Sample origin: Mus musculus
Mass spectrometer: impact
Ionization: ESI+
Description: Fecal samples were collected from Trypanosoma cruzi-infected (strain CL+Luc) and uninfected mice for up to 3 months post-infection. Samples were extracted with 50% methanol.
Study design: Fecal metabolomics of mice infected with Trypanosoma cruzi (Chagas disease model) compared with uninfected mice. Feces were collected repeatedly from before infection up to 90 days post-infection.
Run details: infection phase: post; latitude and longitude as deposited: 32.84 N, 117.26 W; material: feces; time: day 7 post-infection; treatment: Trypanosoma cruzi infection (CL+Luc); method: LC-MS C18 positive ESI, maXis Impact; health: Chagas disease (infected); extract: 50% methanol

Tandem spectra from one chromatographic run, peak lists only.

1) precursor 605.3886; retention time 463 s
strong (>30%): 605.3898
medium (5-30%): 165.0959
weak (<5%): 99.0853 103.0437 117.0976 157.1274 175.1384 233.1770 375.2036 389.2523 433.2461 576.3851 577.3900 602.3801

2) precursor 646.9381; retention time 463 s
strong (>30%): 103.0473 117.0969 175.1363 405.2183 471.3832 620.4083 643.4298 643.9290
medium (5-30%): 115.0824 165.0946 233.1798 620.9073 637.3719 644.4548

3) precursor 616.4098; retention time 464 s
strong (>30%): 117.0977 361.1857 419.2289 477.2735 535.3083 593.3521 612.8788 613.3840 613.4409 613.8829
medium (5-30%): 87.0522 99.0877 103.0450 594.3547

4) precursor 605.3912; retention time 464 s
strong (>30%): 605.3895
medium (5-30%): 165.0963
weak (<5%): 103.0458 117.0978 175.1400 317.1592 331.2141 375.2021 433.2383 491.2833 549.3285 576.3904 576.8897 603.4222

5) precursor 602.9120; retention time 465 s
strong (>30%): 103.0452 117.0973 165.0970 175.1391 233.1767 375.1988 389.2543 433.2424 491.2864 569.3807 576.3867 599.4020 599.8946 601.3564

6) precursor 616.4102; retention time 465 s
strong (>30%): 103.0461 117.0981 175.1389 419.2263 477.2693 535.3153 593.3431 612.8755 613.3726 613.4459 613.8810 614.4153 614.4466
medium (5-30%): 87.0503

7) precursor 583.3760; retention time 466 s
strong (>30%): 583.3782
weak (<5%): 117.0979 157.1123 175.1369 233.1772 331.1717 331.2036 339.2887 447.2509 528.3513 547.3715 554.3747 554.8734 563.3447

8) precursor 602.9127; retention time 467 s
strong (>30%): 103.0441 117.0983 165.0954 175.1379 233.1773 375.2019 389.2520 433.2418 491.2854 576.3808 576.8925 599.4025 599.8982 601.3698

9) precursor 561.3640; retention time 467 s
strong (>30%): 525.3534 561.3648
medium (5-30%): 117.0968 131.0752 175.1385 525.8547 526.3591 558.0184 558.3654 558.6912 559.0251 559.3752
weak (<5%): 510.0999 558.4286

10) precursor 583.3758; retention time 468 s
strong (>30%): 583.3773
weak (<5%): 117.0596 117.0945 131.0783 175.1395 186.1301 313.2008 389.2240 447.2619 505.3008 506.3098 554.3757 554.8765 563.3339

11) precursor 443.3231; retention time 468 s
strong (>30%): 149.1022 151.0815 191.1106
medium (5-30%): 95.0908 147.1231 161.1357 165.0968 175.1555 177.0981 187.1526 189.1687 190.0920 205.1267 217.1995

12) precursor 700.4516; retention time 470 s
strong (>30%): 700.4501
weak (<5%): 81.0403 99.0886 117.0956 131.0769 175.1393 186.1279 233.1790 313.2004 389.2560 449.2379 664.4482 671.4437 681.4075

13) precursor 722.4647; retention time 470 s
strong (>30%): 722.4632
medium (5-30%): 117.0970
weak (<5%): 103.0450 133.0916 175.1392 186.1282 233.1786 377.1796 447.3002 551.3122 667.3909 686.4518 719.5081 720.4971

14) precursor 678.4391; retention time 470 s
strong (>30%): 678.4368
medium (5-30%): 175.1377
weak (<5%): 117.0962 131.0755 157.1110 157.1265 186.1290 233.1790 405.2140 642.4293 642.9195 649.4340 675.4235 676.4216

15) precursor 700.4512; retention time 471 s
strong (>30%): 700.4502
weak (<5%): 115.0817 117.0967 131.0762 157.1108 175.1379 233.1809 389.2507 391.1931 449.2403 623.3647 671.4476 671.9456 681.3995

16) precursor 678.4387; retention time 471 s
strong (>30%): 678.4363
weak (<5%): 87.0509 103.0450 117.0975 131.0781 175.1395 233.1775 313.2061 389.2567 405.2120 579.3431 637.3710 642.4249 649.4380

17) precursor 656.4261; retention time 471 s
strong (>30%): 656.4246
weak (<5%): 103.0452 117.0980 131.0743 157.1105 175.1374 233.1790 389.2507 419.2256 447.2958 593.3529 620.4229 627.4232 653.3985

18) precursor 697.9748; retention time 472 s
strong (>30%): 117.0982 175.1380 694.4649
medium (5-30%): 103.0449 157.1108 186.1291 233.1792 391.1966 449.2382 507.2766 671.4475 681.4055 694.9694 695.4644

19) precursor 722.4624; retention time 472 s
strong (>30%): 722.4636
medium (5-30%): 117.0968
weak (<5%): 103.0451 175.1374 180.0932 186.1283 233.1800 313.1985 551.2999 609.3553 667.3808 686.4273 693.4562 719.5034

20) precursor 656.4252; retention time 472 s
strong (>30%): 656.4236
weak (<5%): 99.0880 103.0447 117.0979 175.1380 361.1867 389.2579 419.2211 477.2668 535.3152 593.3469 627.4276 627.9217 651.3917

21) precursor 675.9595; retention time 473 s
strong (>30%): 103.0459 117.0973 175.1377 233.1777 347.1721 463.2535 579.3358 672.4543 672.9537
medium (5-30%): 313.1989 405.2091 637.3699 649.4368 673.4370

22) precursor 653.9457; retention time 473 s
strong (>30%): 117.0971 157.1292 175.1389 233.1785 361.1854 419.2316 477.2667 593.3552 627.4210 627.9254 650.4311 651.3973
medium (5-30%): 103.0444 186.1293

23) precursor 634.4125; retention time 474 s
strong (>30%): 634.4120
weak (<5%): 103.0462 117.0970 175.1377 233.1794 313.2039 375.2035 389.2567 598.4019 605.4130 605.9082 607.3588 631.3925 631.4499

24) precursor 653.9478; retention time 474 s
strong (>30%): 103.0455 117.0972 157.1088 175.1371 233.1793 313.2061 361.1825 477.2694 593.3486 627.4174 627.9158 650.4377 650.9343 651.3977

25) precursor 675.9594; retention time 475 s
strong (>30%): 117.0975 175.1382 672.4494 672.9558
medium (5-30%): 103.0449 108.0917 115.0854 233.1794 347.1705 463.2589 521.2901 579.3344 637.3797 673.4553

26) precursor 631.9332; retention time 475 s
strong (>30%): 117.0975 157.1278 175.1395 331.2104 491.2778 628.4158
medium (5-30%): 103.0437 389.2579 433.2456 447.2975 549.3308 605.4036 628.9240 629.4396

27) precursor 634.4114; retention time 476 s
strong (>30%): 634.4109
weak (<5%): 87.0509 117.0965 175.1390 233.1802 375.2049 389.2574 433.2454 447.2938 491.2878 549.3221 598.4013 605.4041 607.3724

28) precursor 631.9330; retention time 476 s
strong (>30%): 87.0505 103.0450 108.0921 117.0957 157.1097 175.1376 433.2441 491.2843 549.3289 605.4079 605.9092 607.3627 628.4253 629.4455

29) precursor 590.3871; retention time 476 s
strong (>30%): 590.3846
medium (5-30%): 117.0982 131.0766 277.2210 554.3731 554.8738 555.3752
weak (<5%): 133.1092 175.1392 313.2021 345.1982 389.2555 563.3776 587.4142

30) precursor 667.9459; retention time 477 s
strong (>30%): 117.0962 131.0776 175.1383 177.1193 233.1818 331.2110 389.2505 463.2517 606.7397 634.4171 634.9149 664.4331 664.9274 665.4420

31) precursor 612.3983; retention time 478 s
strong (>30%): 612.3972
medium (5-30%): 117.0977
weak (<5%): 157.1284 175.1385 331.2086 389.2495 447.2827 505.3059 552.0426 564.3440 576.9067 583.3902 583.8959 610.0238

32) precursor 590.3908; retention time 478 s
strong (>30%): 554.3741 590.3824
medium (5-30%): 117.0991 131.0775 532.6774 554.8769 555.3780
weak (<5%): 105.0780 389.2423 403.2343 447.2930 519.3066 587.4010 588.4012

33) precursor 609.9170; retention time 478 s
strong (>30%): 117.0623 117.0969 175.1022 175.1391 389.2491 447.2555 505.3077 547.6965 583.3892 583.9002 606.4058 606.7196 607.0548 607.3989

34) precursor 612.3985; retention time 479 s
strong (>30%): 612.3986
weak (<5%): 87.0530 115.0815 117.0612 117.0960 175.1387 313.2016 331.2108 389.2161 389.2547 447.2535 563.3384 583.3910 583.9002

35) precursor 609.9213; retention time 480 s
strong (>30%): 117.0967 175.1371 389.2167 389.2526 447.2627 563.3346 583.3967 583.8958 606.4056 606.9068 607.0517 607.3993
medium (5-30%): 99.0882 505.3008

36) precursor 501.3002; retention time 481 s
strong (>30%): 499.3420 501.3009

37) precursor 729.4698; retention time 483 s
strong (>30%): 729.4716
medium (5-30%): 117.0970
weak (<5%): 103.0448 157.1094 157.1279 175.1375 186.1300 233.1803 389.2529 391.1946 447.2954 449.2364 507.2786 623.3594

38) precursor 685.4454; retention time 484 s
strong (>30%): 685.4456
weak (<5%): 117.0967 157.1097 175.1374 186.1294 233.1792 361.1836 389.2558 419.2265 447.2961 535.3098 593.3530 651.3947 656.4471

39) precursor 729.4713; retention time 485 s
strong (>30%): 729.4716
medium (5-30%): 117.0964
weak (<5%): 87.0506 157.1102 157.1252 175.1383 186.1281 233.1805 313.1991 389.2532 391.1964 565.3134 623.3641 681.4047

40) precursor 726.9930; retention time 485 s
strong (>30%): 117.0966 175.1372 723.4847 723.9852
medium (5-30%): 103.0463 157.1100 233.1805 235.1210 391.1968 447.2953 449.2412 681.4045 722.9816 724.4824

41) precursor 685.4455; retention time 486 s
strong (>30%): 685.4443
weak (<5%): 103.0452 115.0800 117.0971 157.1097 157.1280 175.1391 233.1787 361.1892 419.2255 477.2684 535.3099 593.3543 656.4364

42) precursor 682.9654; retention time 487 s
strong (>30%): 103.0455 117.0972 157.1270 175.1368 186.1296 233.1779 389.2535 419.2262 447.2961 477.2681 535.3076 593.3516 679.4470 679.9634

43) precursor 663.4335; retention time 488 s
strong (>30%): 663.4321
weak (<5%): 87.0524 117.0973 157.1224 175.1390 233.1788 389.2556 433.2487 447.2932 491.2837 549.3297 607.3706 634.4264 661.4578

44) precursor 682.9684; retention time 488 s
strong (>30%): 117.0968 175.1390 361.1882 477.2694 593.3524 679.4547 679.9581
medium (5-30%): 115.0820 157.1264 205.1136 331.2098 419.2249 447.2926 651.3983

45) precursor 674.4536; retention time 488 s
strong (>30%): 103.0463 108.0913 115.0821 117.0978 157.1301 175.1380 205.1142 361.1893 419.2288 463.2909 670.9276 671.4224 671.9271 672.4426

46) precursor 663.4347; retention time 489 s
strong (>30%): 663.4333
medium (5-30%): 117.0975
weak (<5%): 87.0519 103.0457 157.1261 175.1353 233.1797 255.1620 375.2031 389.2525 433.2419 549.3299 634.4316 661.4677

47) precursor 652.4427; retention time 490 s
strong (>30%): 89.0650 99.0878 103.0443 117.0980 157.1283 175.1363 337.2789 433.2462 549.3290 596.3955 648.9119 649.4337 649.9363 650.4240

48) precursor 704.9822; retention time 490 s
strong (>30%): 701.4743 701.9734
medium (5-30%): 108.0918 115.0827 117.0966 157.1100 157.1287 175.1361 233.1805 678.4584 695.4220 700.9731 702.4697 703.4238

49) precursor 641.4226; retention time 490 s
strong (>30%): 641.4199
medium (5-30%): 117.0987
weak (<5%): 117.0594 133.0946 175.1374 233.1820 331.2112 389.2199 389.2549 447.2950 581.3861 581.7075 612.4224 612.9166

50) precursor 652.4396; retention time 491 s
strong (>30%): 103.0465 117.0963 175.1433 477.3007 549.3271 596.0652 648.9193 649.4261 649.9208 650.0671 650.4119 650.7443
medium (5-30%): 433.2480 596.7373

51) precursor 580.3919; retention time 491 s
strong (>30%): 117.0976 133.0936 157.1110 157.1279 313.2027 331.2098 389.2587 426.2595 426.7593 447.2965 505.3397 539.3105
medium (5-30%): 81.0387 429.2888

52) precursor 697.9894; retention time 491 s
strong (>30%): 87.0485 115.0821 117.0974 131.0772 157.1271 175.1371 177.1170 579.3365 663.4435 663.9440 681.4426 696.4272
medium (5-30%): 623.4014 695.4283

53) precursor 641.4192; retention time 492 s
strong (>30%): 641.4196
weak (<5%): 115.0819 117.0613 117.0987 175.1367 186.1274 313.2023 447.2590 447.3029 563.3364 581.3839 612.4176 612.9210 613.4205

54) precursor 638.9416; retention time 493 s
strong (>30%): 117.0974 175.1362 313.2016 389.2181 389.2499 447.2570 505.3144 581.3812 612.4129 612.9139 621.3846 635.4241 635.7391
medium (5-30%): 117.0602

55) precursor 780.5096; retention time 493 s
strong (>30%): 780.5066
medium (5-30%): 117.0968 175.1393 233.1774
weak (<5%): 99.0879 115.0804 157.1080 157.1266 186.1299 389.2540 609.3544 667.3929 725.4294 778.8718

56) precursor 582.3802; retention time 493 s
strong (>30%): 582.3831
medium (5-30%): 89.0662 117.0982 233.1786 313.2038 331.2132 389.2542 447.2919 481.2608 539.3141 545.3674 563.3778
weak (<5%): 81.0397 505.3325

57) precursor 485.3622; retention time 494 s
strong (>30%): 485.3624
medium (5-30%): 483.3835

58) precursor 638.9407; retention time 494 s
strong (>30%): 99.0870 117.0959 175.1379 505.3053 581.2434 612.4142 612.9260 635.4307 635.7333 635.9332 636.0800
medium (5-30%): 87.0514 389.2134 447.2603

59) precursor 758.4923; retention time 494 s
strong (>30%): 758.4928
medium (5-30%): 117.0976 175.1378
weak (<5%): 99.0871 157.1096 186.1287 215.1507 233.1786 389.2549 391.1974 447.2935 449.2407 623.3602 739.4396

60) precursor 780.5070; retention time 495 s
strong (>30%): 780.5052
medium (5-30%): 117.0964 175.1382 233.1780
weak (<5%): 103.0445 157.1255 186.1311 377.1806 389.2528 435.2216 447.2914 493.2646 609.3436 725.4218

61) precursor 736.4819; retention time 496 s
strong (>30%): 736.4794
medium (5-30%): 117.0970
weak (<5%): 103.0460 157.1087 157.1254 175.1380 186.1282 233.1785 405.2151 447.2947 521.2944 579.3362 637.3804 695.4224

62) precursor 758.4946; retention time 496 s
strong (>30%): 758.4927
medium (5-30%): 117.0972
weak (<5%): 157.1093 158.0813 175.1378 186.1289 233.1759 313.2031 371.2426 389.2567 447.2940 505.3375 681.4003 739.4478

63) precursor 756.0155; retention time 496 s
strong (>30%): 117.0975 175.1379 233.1789 752.5070 753.0010
medium (5-30%): 99.0863 103.0470 186.1295 389.2545 447.2940 565.3184 623.3619 681.4042 752.8184

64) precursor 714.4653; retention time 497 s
strong (>30%): 714.4654
medium (5-30%): 117.0967 175.1377
weak (<5%): 99.0871 103.0479 157.1086 389.2528 419.2282 447.2929 535.3101 593.3482 651.3916 685.4625 709.4376

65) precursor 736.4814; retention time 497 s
strong (>30%): 736.4786
medium (5-30%): 117.0964
weak (<5%): 103.0466 115.0828 157.1089 175.1376 233.1804 255.1628 389.2549 447.2967 521.3024 579.3367 637.3663 695.4207

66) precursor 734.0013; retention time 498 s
strong (>30%): 117.0971 157.1093 157.1261 175.1383 186.1298 233.1775 313.2053 389.2495 447.2958 729.9957 730.4891 730.9911
medium (5-30%): 463.2545 695.4180

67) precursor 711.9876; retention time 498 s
strong (>30%): 99.0880 103.0453 115.0825 117.0966 157.1070 157.1274 175.1385 233.1811 361.1873 389.2521 419.2274 447.2939 651.3961 709.4355

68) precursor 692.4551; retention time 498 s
strong (>30%): 692.4537
medium (5-30%): 117.0961
weak (<5%): 157.1288 175.1372 233.1796 313.2013 375.2047 389.2538 433.2483 447.3008 549.3237 607.3693 665.4069 689.4449

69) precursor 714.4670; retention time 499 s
strong (>30%): 714.4664
weak (<5%): 103.0466 117.0972 157.1090 175.1367 186.1296 215.1496 233.1795 389.2543 419.2274 535.3074 593.3466 651.3931 709.4352

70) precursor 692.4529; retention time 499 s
strong (>30%): 692.4525
weak (<5%): 103.0456 115.0801 117.0962 157.1280 175.1376 186.1276 233.1791 313.2008 389.2542 433.2438 447.2955 549.3314 665.4098

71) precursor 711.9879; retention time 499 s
strong (>30%): 99.0858 103.0456 117.0970 157.1276 175.1376 205.1128 233.1782 535.3107 593.3542 651.3899 708.4722 708.7896 708.9753 709.4551

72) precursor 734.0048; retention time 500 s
strong (>30%): 117.0969 175.1381 730.4957 731.0004
medium (5-30%): 99.0867 103.0447 157.1290 186.1310 233.1769 347.1712 447.2885 505.3390 729.9903 731.5002

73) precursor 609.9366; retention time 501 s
strong (>30%): 117.0969 157.1085 175.1362 313.2026 331.2122 369.3534 370.3568 389.2534 447.2946 505.3378 563.3792 606.3829 606.7175 607.0522

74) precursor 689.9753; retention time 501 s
strong (>30%): 99.0876 103.0453 108.0924 117.0980 157.1081 175.1387 331.2112 433.2411 447.2911 491.2875 549.3287 607.3682 665.4069 686.4600

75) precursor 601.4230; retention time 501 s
strong (>30%): 99.0872 117.0976 133.0914 157.1280 175.1390 313.2018 331.2108 389.2517 447.2965 505.3353 520.3074 563.3752 599.0324 599.4194

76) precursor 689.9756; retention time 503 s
strong (>30%): 103.0458 117.0969 175.1389 686.4694 686.9664
medium (5-30%): 115.0831 157.1288 233.1823 389.2469 433.2490 447.3023 549.3267 607.3662 630.4149

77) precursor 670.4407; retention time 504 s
strong (>30%): 670.4401
medium (5-30%): 117.0983
weak (<5%): 87.0487 117.0599 175.1027 175.1396 331.1811 389.2158 389.2540 447.2609 505.2989 505.3432 621.3909 641.4382

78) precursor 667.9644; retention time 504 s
strong (>30%): 117.0608 117.0979 175.1368 641.4349 664.7628 665.1025 665.4365
medium (5-30%): 233.1805 505.3021 563.3335 641.9496 664.4459 664.9505 665.7646

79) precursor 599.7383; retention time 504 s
strong (>30%): 87.0510 115.0815 117.0975 133.0926 175.1380 233.1812 313.2044 331.2133 371.2454 389.2522 447.2953 505.3324 539.3053 597.3462

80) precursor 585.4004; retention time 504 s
strong (>30%): 89.0679 117.0968 175.1371 233.1789 313.2068 331.2112 389.2542 433.2635 437.2376 447.2924 505.3390 553.3212 563.3812 583.3962

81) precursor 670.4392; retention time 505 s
strong (>30%): 670.4388
medium (5-30%): 117.0972
weak (<5%): 117.0614 157.1102 175.1375 331.1732 389.2168 389.2497 447.2605 505.3123 563.3745 621.3901 641.4319 641.9332

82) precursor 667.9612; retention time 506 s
strong (>30%): 175.1388 641.4390 664.7670 665.0989 665.4322 665.7641
medium (5-30%): 117.0971 233.1816 447.2541 447.2973 621.3861 641.9393 664.4476 666.1022

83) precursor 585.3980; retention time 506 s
strong (>30%): 89.0686 117.0974 175.1379 313.2003 331.2122 371.2428 389.2503 429.2895 437.2392 447.2950 495.2751 505.3409 553.3300 583.3914

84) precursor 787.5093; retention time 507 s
strong (>30%): 787.5122
medium (5-30%): 117.0973 175.1372 186.1288
weak (<5%): 99.0872 157.1093 157.1258 313.2031 389.2518 505.3364 507.2742 681.3990 739.4478 740.4514

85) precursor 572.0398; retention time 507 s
strong (>30%): 572.0398
medium (5-30%): 117.0982 175.1385 313.2039 331.2146 389.2554 447.2964 509.2968 563.3737 567.3307 570.0324
weak (<5%): 393.2103 505.3373 527.3350

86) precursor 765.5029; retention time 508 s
strong (>30%): 765.4987
medium (5-30%): 117.0973 175.1368
weak (<5%): 157.1290 186.1293 389.2545 405.2144 447.2936 505.3411 521.2940 579.3355 637.3778 695.4138 753.4599

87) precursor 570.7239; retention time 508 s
strong (>30%): 117.0975 175.1394 177.1201 313.2036 331.2106 389.2509 411.2549 447.2931 448.2945 498.3103 505.3404 563.3743 567.3522 567.8608

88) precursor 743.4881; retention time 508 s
strong (>30%): 743.4855
medium (5-30%): 117.0969 175.1381
weak (<5%): 87.0511 99.0890 103.0464 157.1271 186.1284 233.1783 389.2536 447.2950 505.3392 563.3757 651.3932

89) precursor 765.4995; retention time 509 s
strong (>30%): 765.4971
medium (5-30%): 117.0975 175.1371
weak (<5%): 103.0459 115.0821 157.1089 186.1287 233.1778 313.2007 389.2567 447.2949 695.4177 753.4551 754.4625

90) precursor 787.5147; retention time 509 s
strong (>30%): 787.5134
medium (5-30%): 117.0969 175.1369 233.1797
weak (<5%): 99.0864 115.0804 157.1270 186.1287 313.2015 389.2512 447.2895 623.3560 681.4059 739.4448

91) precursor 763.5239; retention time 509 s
strong (>30%): 99.0858 103.0444 115.0827 117.0971 157.1087 157.1269 175.1376 233.1800 389.2516 447.2933 505.3372 695.4232 753.4588 760.0090
